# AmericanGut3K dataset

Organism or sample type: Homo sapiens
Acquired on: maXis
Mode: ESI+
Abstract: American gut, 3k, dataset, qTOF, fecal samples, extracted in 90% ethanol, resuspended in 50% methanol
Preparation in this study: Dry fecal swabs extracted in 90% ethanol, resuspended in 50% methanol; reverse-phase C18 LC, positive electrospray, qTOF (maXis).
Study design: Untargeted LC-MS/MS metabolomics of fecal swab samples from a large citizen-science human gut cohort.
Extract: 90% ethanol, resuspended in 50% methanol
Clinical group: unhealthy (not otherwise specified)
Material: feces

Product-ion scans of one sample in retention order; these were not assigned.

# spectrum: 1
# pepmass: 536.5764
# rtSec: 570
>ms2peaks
(101.069, 117); (124.936, 84); (152.147, 84); (198.906, 146); (199.092, 84)
(201.134, 88); (203.176, 97); (234.740, 104); (256.261, 123); (269.192, 97)
(281.049, 101); (281.297, 354); (282.279, 928); (284.290, 204); (311.268, 94)
(316.191, 101); (340.289, 159); (355.059, 149); (355.291, 88); (479.324, 214)
(534.326, 149); (536.582, 999)

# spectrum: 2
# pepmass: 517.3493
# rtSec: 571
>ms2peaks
(84.044, 32); (115.073, 29); (133.061, 28); (167.051, 26); (199.154, 42)
(204.152, 38); (224.066, 35); (239.255, 24); (248.246, 24); (271.150, 21)
(282.270, 44); (291.214, 36); (291.818, 24); (351.251, 31); (357.143, 24)
(391.070, 29); (432.281, 27); (433.040, 24); (503.313, 46); (514.341, 23)
(514.414, 37); (515.355, 999)

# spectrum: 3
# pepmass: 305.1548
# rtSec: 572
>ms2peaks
(95.088, 132); (113.059, 155); (230.178, 56); (240.753, 53); (303.136, 123)
(305.155, 999)

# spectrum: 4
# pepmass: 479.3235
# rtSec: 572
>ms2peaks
(85.101, 48); (98.984, 999); (99.116, 44); (116.107, 53); (116.993, 116)
(124.936, 69); (136.121, 55); (228.230, 84); (229.224, 44); (259.116, 40)
(265.013, 38); (267.163, 84); (273.216, 61); (297.121, 40); (297.209, 42)
(313.836, 67); (421.194, 40); (421.248, 50); (431.358, 92); (435.359, 147)
(477.319, 71); (479.319, 360)

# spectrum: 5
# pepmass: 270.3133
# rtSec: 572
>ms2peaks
(169.045, 72); (175.059, 57); (188.909, 69); (226.253, 126); (227.252, 60)
(228.160, 50); (270.314, 999)

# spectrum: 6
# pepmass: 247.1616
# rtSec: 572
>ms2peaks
(90.973, 67); (124.085, 999); (125.089, 149); (148.082, 114); (189.107, 49)
(230.135, 58); (247.164, 149)

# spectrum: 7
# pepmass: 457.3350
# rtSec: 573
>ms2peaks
(148.116, 454); (186.126, 999); (202.113, 363); (230.139, 418); (337.192, 508)
(339.107, 363); (353.223, 381); (364.073, 345); (383.278, 327); (455.330, 672)

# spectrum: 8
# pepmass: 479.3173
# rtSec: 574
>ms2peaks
(85.026, 49); (85.103, 40); (98.983, 999); (100.989, 46); (118.086, 37)
(124.938, 75); (201.133, 60); (203.997, 57); (256.270, 43); (267.169, 277)
(268.176, 35); (271.225, 40); (282.216, 35); (311.131, 35); (409.377, 35)
(418.986, 37); (420.248, 38); (435.360, 165); (436.362, 40); (437.207, 38)
(477.428, 65); (479.321, 656)

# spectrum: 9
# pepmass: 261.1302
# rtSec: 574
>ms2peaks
(175.060, 103); (176.058, 62); (188.072, 68); (198.053, 37); (220.170, 79)
(259.113, 40); (261.130, 999)

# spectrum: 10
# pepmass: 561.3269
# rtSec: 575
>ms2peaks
(87.043, 110); (124.085, 400); (175.139, 73); (183.114, 53); (279.232, 51)
(282.279, 262); (283.280, 58); (288.167, 64); (310.231, 53); (310.309, 97)
(322.038, 69); (327.331, 53); (331.251, 57); (439.266, 73); (485.173, 66)
(515.318, 96); (558.281, 55); (559.109, 73); (559.283, 83); (559.388, 556)
(559.532, 120); (561.325, 999)

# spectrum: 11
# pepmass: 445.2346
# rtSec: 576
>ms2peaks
(135.002, 57); (139.076, 49); (165.087, 66); (205.114, 36); (207.258, 47)
(225.039, 34); (237.187, 45); (328.099, 47); (341.184, 36); (361.015, 34)
(397.204, 49); (399.234, 216); (429.236, 53); (442.438, 45); (442.986, 51)
(443.135, 42); (443.302, 260); (443.330, 303); (445.241, 999)

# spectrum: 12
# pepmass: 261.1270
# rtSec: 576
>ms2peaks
(189.514, 53); (261.130, 999)

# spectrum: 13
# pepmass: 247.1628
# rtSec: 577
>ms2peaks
(107.060, 49); (124.063, 49); (124.084, 999); (125.091, 52); (166.117, 75)
(206.136, 47)

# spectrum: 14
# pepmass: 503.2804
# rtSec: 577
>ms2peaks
(114.089, 63); (117.087, 70); (165.107, 48); (169.104, 52); (242.246, 52)
(315.207, 44); (327.184, 44); (361.154, 48); (397.360, 55); (399.237, 50)
(407.272, 44); (442.214, 44); (457.276, 102); (500.446, 35); (501.273, 48)
(501.336, 126); (503.284, 999)

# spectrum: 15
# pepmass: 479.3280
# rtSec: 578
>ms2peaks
(98.983, 999); (123.109, 44); (184.889, 36); (240.234, 54); (243.201, 44)
(256.260, 41); (267.175, 119); (299.193, 46); (311.143, 42); (327.276, 29)
(336.023, 44); (357.235, 29); (361.162, 32); (367.804, 49); (385.345, 34)
(421.244, 27); (435.356, 131); (436.369, 80); (476.299, 34); (476.463, 31)
(477.414, 36); (479.323, 622)

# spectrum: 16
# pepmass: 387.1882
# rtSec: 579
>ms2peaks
(100.073, 169); (111.002, 220); (133.086, 203); (175.120, 161); (191.942, 313)
(251.199, 161); (339.329, 271); (341.021, 245); (341.194, 897); (385.123, 212)
(385.251, 999); (385.317, 212)

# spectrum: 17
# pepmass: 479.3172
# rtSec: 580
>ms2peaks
(80.973, 108); (95.079, 58); (98.983, 949); (137.061, 58); (156.003, 70)
(178.165, 105); (226.230, 84); (228.229, 82); (247.178, 99); (264.851, 61)
(266.977, 70); (267.172, 274); (283.123, 73); (435.371, 198); (436.320, 73)
(436.372, 64); (438.735, 67); (476.326, 64); (476.428, 248); (477.299, 64)
(477.463, 61); (479.324, 999)

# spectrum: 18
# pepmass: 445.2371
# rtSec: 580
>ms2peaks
(144.100, 82); (171.074, 55); (193.083, 58); (302.137, 65); (341.198, 106)
(386.418, 89); (425.376, 53); (427.352, 72); (429.001, 48); (443.007, 46)
(443.307, 510); (443.432, 41); (445.233, 999)

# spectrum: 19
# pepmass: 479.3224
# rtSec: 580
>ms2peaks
(87.042, 60); (98.982, 996); (124.935, 125); (133.079, 74); (172.169, 88)
(181.085, 60); (203.127, 65); (225.040, 51); (243.246, 102); (256.274, 65)
(267.148, 68); (267.171, 253); (271.249, 85); (292.216, 71); (310.215, 91)
(311.131, 62); (368.285, 57); (401.256, 111); (435.273, 60); (435.358, 51)
(476.437, 51); (479.322, 999)

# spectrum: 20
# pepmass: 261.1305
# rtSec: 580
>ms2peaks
(148.085, 111); (237.870, 77); (261.129, 999)

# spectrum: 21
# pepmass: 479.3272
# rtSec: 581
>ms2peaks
(98.982, 999); (124.934, 69); (127.144, 74); (129.101, 59); (177.052, 66)
(240.962, 95); (251.867, 77); (261.258, 77); (267.164, 115); (269.178, 77)
(311.133, 261); (313.149, 54); (361.160, 69); (393.171, 72); (393.309, 59)
(421.239, 84); (435.358, 189); (436.975, 64); (460.777, 64); (476.309, 66)
(476.429, 77); (479.321, 887)

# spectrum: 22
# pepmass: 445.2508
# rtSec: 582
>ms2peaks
(80.949, 101); (106.950, 129); (107.962, 101); (141.130, 93); (153.813, 158)
(159.102, 77); (177.075, 109); (217.206, 89); (242.845, 89); (389.127, 81)
(399.235, 134); (399.376, 129); (402.320, 101); (405.192, 109); (429.334, 65)
(442.372, 85); (443.240, 65); (443.295, 312); (443.333, 999)

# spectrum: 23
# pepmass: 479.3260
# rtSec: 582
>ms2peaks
(87.041, 48); (98.982, 999); (99.990, 57); (124.937, 142); (181.068, 50)
(267.170, 224); (273.165, 69); (311.116, 46); (312.120, 48); (312.145, 48)
(335.323, 59); (435.323, 41); (465.339, 48); (466.338, 80); (476.297, 37)
(476.416, 50); (476.654, 53); (477.214, 37); (479.324, 743)

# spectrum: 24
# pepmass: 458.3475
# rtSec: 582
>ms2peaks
(122.014, 198); (188.040, 191); (217.124, 125); (289.155, 162); (349.179, 169)
(413.356, 360); (414.970, 125); (418.692, 176); (428.965, 147); (455.332, 154)
(455.418, 176); (458.345, 999)

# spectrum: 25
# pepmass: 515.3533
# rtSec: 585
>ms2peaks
(85.097, 46); (87.044, 57); (94.069, 41); (166.088, 49); (175.118, 36)
(261.177, 41); (267.176, 38); (274.270, 28); (283.276, 27); (298.795, 46)
(377.239, 33); (400.395, 46); (419.135, 54); (443.222, 55); (457.335, 30)
(465.358, 49); (472.063, 49); (512.432, 76); (512.492, 52); (513.386, 35)
(515.358, 999)

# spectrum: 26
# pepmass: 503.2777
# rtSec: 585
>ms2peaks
(89.060, 62); (137.095, 82); (169.080, 57); (175.139, 65); (313.275, 72)
(321.210, 72); (322.249, 45); (325.240, 45); (367.259, 55); (411.269, 70)
(457.274, 162); (458.305, 82); (459.344, 45); (500.323, 45); (500.353, 50)
(501.344, 152); (501.388, 60); (501.545, 52); (503.284, 999)

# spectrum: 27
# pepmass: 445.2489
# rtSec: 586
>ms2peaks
(107.967, 209); (124.085, 264); (143.075, 253); (149.091, 231); (191.133, 318)
(202.083, 209); (217.061, 329); (277.058, 176); (289.289, 275); (399.236, 538)
(400.237, 593); (403.072, 209); (442.437, 472); (443.252, 187); (443.301, 879)
(443.333, 999)

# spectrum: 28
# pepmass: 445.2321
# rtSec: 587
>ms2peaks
(127.074, 91); (131.063, 131); (133.085, 101); (135.080, 187); (185.838, 146)
(205.124, 81); (275.108, 106); (276.115, 151); (310.314, 121); (317.315, 86)
(350.267, 121); (399.237, 313); (442.318, 101); (442.360, 101); (443.293, 681)
(443.335, 999)

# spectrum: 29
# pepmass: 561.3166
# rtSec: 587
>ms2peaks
(124.082, 39); (125.092, 54); (195.128, 27); (282.276, 132); (299.312, 56)
(310.308, 176); (412.283, 46); (457.282, 97); (479.316, 97); (515.314, 34)
(516.309, 41); (522.551, 42); (543.475, 27); (548.335, 30); (549.542, 32)
(551.919, 42); (559.136, 36); (559.178, 78); (559.386, 837); (559.509, 132)
(559.780, 51); (561.324, 999)

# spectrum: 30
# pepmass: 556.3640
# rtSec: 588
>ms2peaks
(98.986, 430); (104.058, 555); (124.089, 638); (187.893, 375); (238.260, 541)
(261.171, 736); (266.273, 513); (290.183, 361); (310.307, 375); (375.303, 402)
(389.337, 361); (514.525, 597); (515.318, 361); (518.505, 389); (535.550, 500)
(552.900, 375); (553.483, 472); (553.847, 819); (553.899, 541); (554.366, 624)
(554.437, 999); (556.366, 888)

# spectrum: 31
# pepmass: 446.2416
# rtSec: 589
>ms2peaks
(98.982, 196); (107.968, 350); (190.052, 340); (217.923, 165); (220.030, 309)
(341.195, 567); (348.261, 206); (354.220, 216); (360.825, 371); (368.197, 185)
(371.237, 175); (386.977, 288); (399.238, 639); (419.401, 206); (443.298, 999)
(443.329, 999); (444.295, 196); (444.329, 340)

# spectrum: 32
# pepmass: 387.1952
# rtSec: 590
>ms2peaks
(90.973, 96); (147.119, 63); (339.340, 93); (341.189, 258); (342.189, 145)
(359.196, 55); (371.205, 63); (371.232, 110); (380.841, 44); (385.263, 420)
(387.198, 999)

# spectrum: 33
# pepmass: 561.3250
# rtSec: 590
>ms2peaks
(124.086, 57); (128.082, 38); (174.161, 49); (236.965, 59); (254.254, 34)
(257.224, 49); (279.219, 38); (280.259, 35); (282.272, 112); (300.294, 43)
(308.298, 34); (309.181, 34); (310.303, 50); (392.970, 49); (457.286, 41)
(479.313, 39); (515.322, 106); (518.332, 42); (541.524, 45); (559.381, 999)
(559.513, 119); (561.325, 655)

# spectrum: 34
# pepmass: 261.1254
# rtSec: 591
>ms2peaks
(171.137, 700); (220.168, 933); (244.113, 999)

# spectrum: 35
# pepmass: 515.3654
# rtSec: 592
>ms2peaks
(87.042, 864); (89.056, 365); (122.956, 615); (167.070, 634); (205.005, 538)
(283.263, 442); (334.321, 423); (344.979, 307); (399.236, 461); (412.293, 423)
(469.341, 788); (469.842, 442); (473.019, 538); (474.841, 403); (499.508, 519)
(512.426, 903); (512.467, 307); (513.304, 307); (513.508, 999)

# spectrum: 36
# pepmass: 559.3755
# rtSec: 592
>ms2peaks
(87.042, 66); (99.077, 58); (126.056, 91); (143.973, 48); (180.913, 61)
(203.129, 106); (206.011, 86); (225.043, 58); (270.251, 66); (302.287, 89)
(311.289, 48); (393.207, 51); (457.270, 56); (458.271, 58); (479.315, 76)
(520.258, 56); (521.020, 56); (539.412, 91); (556.283, 66); (556.519, 149)
(557.387, 89); (559.382, 999)

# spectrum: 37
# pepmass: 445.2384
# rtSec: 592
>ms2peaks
(140.044, 47); (219.141, 54); (313.206, 40); (335.332, 73); (399.187, 42)
(399.231, 275); (402.944, 45); (420.276, 38); (442.898, 96); (443.297, 329)
(443.320, 334); (445.242, 999)

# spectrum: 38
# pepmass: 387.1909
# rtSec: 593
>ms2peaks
(111.115, 90); (123.111, 100); (149.127, 63); (151.144, 53); (154.005, 90)
(177.069, 70); (297.074, 73); (304.984, 77); (338.347, 83); (341.193, 290)
(342.198, 70); (384.936, 83); (385.255, 999)

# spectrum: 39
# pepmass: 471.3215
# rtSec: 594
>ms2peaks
(138.065, 62); (163.867, 53); (183.873, 53); (187.036, 49); (266.066, 55)
(289.154, 47); (335.283, 47); (362.937, 53); (388.018, 53); (424.225, 69)
(433.296, 38); (468.363, 35); (468.394, 47); (469.268, 64); (469.414, 69)
(471.327, 999)

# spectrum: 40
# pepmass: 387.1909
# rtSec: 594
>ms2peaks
(81.065, 397); (142.889, 500); (168.062, 295); (200.955, 238); (201.986, 295)
(218.916, 363); (254.144, 261); (269.213, 352); (325.206, 284); (341.156, 238)
(341.196, 522); (342.766, 216); (371.234, 261); (371.365, 216); (385.266, 999)

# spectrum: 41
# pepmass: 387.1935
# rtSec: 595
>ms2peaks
(83.086, 33); (156.140, 33); (190.167, 48); (195.096, 50); (240.101, 38)
(283.167, 33); (320.094, 40); (341.196, 325); (369.001, 44); (385.248, 392)
(385.290, 35); (387.198, 999)

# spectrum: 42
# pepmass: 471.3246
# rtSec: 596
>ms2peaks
(133.097, 44); (176.143, 31); (188.036, 47); (191.903, 40); (327.179, 28)
(348.219, 33); (411.079, 28); (422.519, 30); (439.312, 30); (468.446, 36)
(468.553, 62); (469.336, 40); (469.365, 40); (469.413, 28); (471.327, 999)

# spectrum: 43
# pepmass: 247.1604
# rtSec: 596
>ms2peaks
(80.893, 46); (83.059, 57); (107.058, 59); (124.087, 999); (125.081, 124)
(148.087, 109); (165.112, 149); (189.111, 117); (214.122, 54)

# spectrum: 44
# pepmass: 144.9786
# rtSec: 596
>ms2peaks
(121.964, 999); (123.965, 83); (126.090, 61); (131.959, 234); (144.976, 130)

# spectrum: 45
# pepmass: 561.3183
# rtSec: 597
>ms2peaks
(124.085, 99); (190.900, 47); (274.138, 51); (282.274, 82); (283.153, 32)
(309.326, 62); (311.311, 30); (357.178, 28); (367.130, 39); (447.164, 38)
(469.311, 54); (473.294, 47); (515.272, 44); (515.324, 76); (522.970, 32)
(558.369, 30); (558.524, 51); (559.231, 33); (559.381, 999); (559.521, 248)
(559.801, 74); (561.325, 838)

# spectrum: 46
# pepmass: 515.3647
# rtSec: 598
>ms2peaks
(90.973, 451); (101.061, 483); (172.136, 419); (243.841, 370); (283.267, 451)
(311.275, 338); (321.313, 370); (376.940, 354); (395.151, 354); (401.774, 467)
(406.222, 451); (412.283, 693); (445.398, 709); (449.196, 451); (457.334, 419)
(469.314, 451); (496.391, 370); (512.504, 999); (513.315, 725); (513.343, 886)
(513.418, 354); (513.513, 500)

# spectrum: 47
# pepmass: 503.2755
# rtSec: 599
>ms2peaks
(80.945, 44); (190.902, 76); (195.060, 51); (195.105, 61); (232.055, 76)
(253.082, 63); (399.228, 78); (407.298, 51); (415.223, 48); (422.821, 48)
(433.145, 40); (437.195, 61); (443.814, 40); (457.280, 34); (458.282, 91)
(471.957, 59); (499.058, 40); (500.332, 82); (500.416, 42); (500.461, 101)
(501.329, 160); (503.280, 999)

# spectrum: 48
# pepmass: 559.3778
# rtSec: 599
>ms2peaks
(87.043, 126); (145.090, 72); (158.960, 45); (171.142, 50); (183.144, 42)
(261.167, 40); (269.007, 37); (300.138, 40); (395.005, 34); (407.270, 40)
(450.396, 62); (457.276, 54); (458.253, 35); (515.324, 161); (516.322, 144)
(532.799, 35); (536.362, 40); (536.949, 30); (538.490, 40); (557.398, 107)
(557.694, 35); (559.382, 999)

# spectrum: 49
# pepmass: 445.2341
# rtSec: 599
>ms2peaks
(122.093, 51); (126.027, 43); (140.047, 33); (191.901, 51); (193.076, 41)
(277.949, 37); (341.193, 125); (349.332, 35); (399.231, 156); (401.186, 41)
(421.656, 60); (443.295, 254); (443.345, 193); (443.413, 66); (445.239, 999)

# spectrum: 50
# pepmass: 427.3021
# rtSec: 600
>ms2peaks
(81.068, 60); (83.084, 66); (89.059, 55); (121.061, 92); (150.069, 112)
(171.141, 39); (240.148, 62); (242.846, 39); (424.412, 53); (424.451, 76)
(425.163, 50); (425.212, 66); (425.256, 46); (425.456, 55); (427.301, 999)

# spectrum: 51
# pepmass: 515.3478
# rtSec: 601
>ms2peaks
(81.070, 55); (84.015, 53); (121.100, 51); (148.980, 42); (176.961, 36)
(177.960, 46); (198.011, 40); (255.239, 63); (256.263, 63); (257.266, 57)
(283.262, 74); (284.268, 40); (293.051, 46); (355.202, 51); (370.920, 70)
(411.264, 42); (469.300, 85); (471.341, 44); (477.136, 95); (489.806, 40)
(513.512, 125); (515.355, 999)

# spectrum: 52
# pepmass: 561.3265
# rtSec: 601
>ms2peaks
(87.040, 40); (124.088, 125); (125.077, 44); (265.246, 44); (282.278, 114)
(303.209, 38); (310.306, 84); (311.296, 54); (330.797, 42); (347.062, 44)
(363.169, 54); (393.070, 45); (413.062, 67); (433.024, 56); (456.234, 45)
(479.024, 56); (515.323, 207); (516.325, 62); (559.377, 908); (559.510, 171)
(559.790, 54); (561.324, 999)

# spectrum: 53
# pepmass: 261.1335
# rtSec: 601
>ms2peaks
(117.071, 61); (189.085, 39); (207.114, 85); (261.130, 999)

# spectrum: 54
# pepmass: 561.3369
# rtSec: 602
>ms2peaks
(101.116, 41); (118.970, 27); (125.092, 47); (128.062, 24); (282.281, 22)
(283.151, 32); (310.312, 43); (311.184, 34); (350.961, 27); (457.271, 24)
(499.323, 27); (505.268, 27); (515.318, 55); (516.319, 33); (556.079, 27)
(558.293, 42); (558.384, 32); (558.502, 28); (558.735, 23); (559.380, 999)
(559.514, 256); (559.555, 56)

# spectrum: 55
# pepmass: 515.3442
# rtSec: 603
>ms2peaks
(83.082, 540); (116.073, 360); (145.061, 360); (153.048, 426); (218.921, 458)
(222.973, 409); (261.220, 360); (283.252, 426); (293.175, 377); (295.050, 278)
(427.270, 360); (448.832, 295); (453.328, 278); (457.341, 311); (467.365, 540)
(469.289, 377); (473.117, 278); (512.437, 278); (513.295, 377); (513.330, 589)
(513.435, 327); (513.520, 999)

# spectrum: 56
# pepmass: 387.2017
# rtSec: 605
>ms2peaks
(177.120, 41); (182.971, 28); (216.916, 42); (221.142, 25); (283.159, 29)
(295.180, 31); (326.132, 24); (341.208, 37); (359.212, 33); (384.697, 28)
(385.012, 50); (385.248, 301); (385.290, 198); (385.333, 25); (385.424, 36)
(387.197, 999)

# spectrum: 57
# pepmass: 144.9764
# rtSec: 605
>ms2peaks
(121.870, 41); (121.965, 999); (122.968, 48); (131.960, 357); (132.012, 29)
(132.830, 28); (144.979, 297)

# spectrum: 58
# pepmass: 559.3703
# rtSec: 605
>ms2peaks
(87.046, 470); (99.068, 372); (242.287, 509); (283.253, 372); (310.307, 372)
(332.797, 411); (342.773, 490); (357.193, 411); (387.298, 705); (413.290, 607)
(446.251, 392); (457.280, 920); (469.335, 509); (474.979, 607); (479.325, 744)
(479.367, 353); (513.215, 490); (515.320, 999); (531.330, 490); (556.326, 509)
(557.305, 588); (557.375, 920)

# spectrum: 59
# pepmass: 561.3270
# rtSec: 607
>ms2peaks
(113.995, 39); (124.083, 48); (190.895, 51); (242.101, 46); (279.045, 36)
(282.280, 51); (295.284, 38); (299.063, 39); (307.325, 41); (415.232, 53)
(426.973, 41); (468.867, 41); (501.340, 53); (515.311, 76); (516.331, 95)
(538.833, 53); (555.960, 49); (559.140, 64); (559.194, 53); (559.378, 999)
(559.524, 361); (561.323, 982)

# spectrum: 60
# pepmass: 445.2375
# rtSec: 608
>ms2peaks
(107.965, 65); (183.061, 39); (210.159, 50); (341.196, 47); (399.220, 41)
(400.236, 149); (442.450, 73); (443.301, 153); (443.335, 179); (445.240, 999)

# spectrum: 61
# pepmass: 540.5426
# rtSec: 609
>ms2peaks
(97.077, 132); (173.117, 187); (256.264, 268); (267.282, 157); (282.277, 463)
(283.278, 200); (284.294, 553); (290.975, 140); (299.087, 123); (445.367, 145)
(479.001, 136); (481.257, 162); (502.031, 140); (522.526, 999); (523.526, 281)
(537.516, 174); (537.554, 315); (538.248, 145); (538.289, 187); (538.534, 353)
(538.591, 242); (538.851, 174)

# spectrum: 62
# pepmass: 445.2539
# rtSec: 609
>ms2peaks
(80.947, 228); (209.076, 154); (226.112, 228); (341.202, 349); (353.243, 141)
(377.161, 188); (399.238, 429); (400.236, 154); (401.196, 134); (425.924, 154)
(442.327, 148); (443.291, 630); (443.335, 999)

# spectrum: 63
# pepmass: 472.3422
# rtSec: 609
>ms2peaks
(107.086, 297); (156.129, 285); (347.185, 250); (410.298, 321); (411.145, 202)
(427.262, 357); (469.258, 392); (470.398, 250); (470.439, 999); (470.475, 297)
